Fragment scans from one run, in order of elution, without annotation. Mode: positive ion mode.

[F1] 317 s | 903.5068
1. 823.7126, 0.05
2. 841.7270, 0.13
3. 842.7299, 0.05
4. 859.7434, 0.07
5. 867.7147, 0.16
6. 868.7208, 0.08
7. 885.7329, 1.00
8. 886.7354, 0.46
9. 887.7375, 0.13
10. 899.7917, 0.05

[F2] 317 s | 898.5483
1. 313.2765, 0.10
2. 331.2935, 0.06
3. 697.6083, 0.12
4. 823.7142, 0.06
5. 841.7258, 0.14
6. 845.7176, 0.09
7. 859.7398, 0.11
8. 867.7153, 0.19
9. 885.7295, 1.00
10. 886.7327, 0.18

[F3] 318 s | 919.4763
1. 415.2990, 0.08
2. 471.3824, 0.07
3. 527.4619, 0.08
4. 857.7106, 0.08
5. 883.6903, 0.16
6. 899.7469, 0.09
7. 901.7067, 1.00
8. 902.7064, 0.51
9. 903.7161, 0.21
10. 917.7600, 0.52

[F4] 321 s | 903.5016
1. 226.9521, 0.35
2. 362.9258, 0.25
3. 430.9148, 0.19
4. 823.4657, 0.10
5. 842.4800, 0.11
6. 859.4878, 0.13
7. 867.4459, 0.19
8. 885.4597, 1.00
9. 886.4628, 0.63
10. 887.4670, 0.20

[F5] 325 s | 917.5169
1. 855.4822, 0.18
2. 881.4766, 0.34
3. 899.4811, 1.00
4. 900.4752, 0.37

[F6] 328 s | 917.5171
1. 837.7128, 0.07
2. 855.7255, 0.13
3. 856.7312, 0.08
4. 873.7402, 0.11
5. 874.7462, 0.07
6. 881.7092, 0.15
7. 882.7159, 0.09
8. 899.7250, 1.00
9. 900.7317, 0.47
10. 901.7335, 0.14

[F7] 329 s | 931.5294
1. 871.7177, 0.13
2. 897.7111, 0.14
3. 913.7479, 0.32
4. 914.7507, 0.29
5. 915.7092, 1.00
6. 916.7153, 0.43
7. 917.7036, 0.14

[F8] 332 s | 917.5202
1. 837.7139, 0.05
2. 855.7277, 0.13
3. 856.7300, 0.06
4. 873.7419, 0.08
5. 881.7151, 0.17
6. 882.7167, 0.08
7. 899.7302, 1.00
8. 900.7335, 0.48
9. 901.7366, 0.15
10. 913.7869, 0.05

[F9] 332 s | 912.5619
1. 313.2686, 0.07
2. 331.2854, 0.07
3. 697.5926, 0.08
4. 785.6729, 0.07
5. 837.7131, 0.06
6. 855.7244, 0.09
7. 873.7426, 0.07
8. 881.7166, 0.16
9. 899.7298, 1.00
10. 900.7335, 0.14

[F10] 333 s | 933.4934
1. 427.3307, 0.12
2. 871.7098, 0.07
3. 897.6952, 0.12
4. 898.7017, 0.08
5. 913.7463, 0.09
6. 915.7084, 1.00
7. 916.7080, 0.47
8. 917.7100, 0.18
9. 918.7111, 0.08
10. 931.7650, 0.41

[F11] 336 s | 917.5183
1. 419.2422, 0.06
2. 855.4941, 0.15
3. 856.4890, 0.07
4. 873.4949, 0.10
5. 881.4676, 0.16
6. 882.4734, 0.09
7. 899.4766, 1.00
8. 900.4798, 0.55
9. 901.4883, 0.21
10. 913.5309, 0.07

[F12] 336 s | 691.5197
1. 195.0742, 1.00
2. 196.0731, 0.18
3. 226.9561, 0.26
4. 321.2123, 0.17
5. 407.2545, 0.17
6. 408.2610, 0.44
7. 409.2677, 0.76
8. 410.2785, 0.20
9. 546.4265, 0.23

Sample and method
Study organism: Actnobacteria
Mass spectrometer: Bruker micrOTOF-QII
Preparation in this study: Marine actinobacterial strains cultured and extracted; analysed by LC-MS on a Bruker micrOTOF-QII.
Sample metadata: strain: CNH370; method: Bruker micrOTOF-QII LC-MS
Project: Actinobacteria - 1000Strains
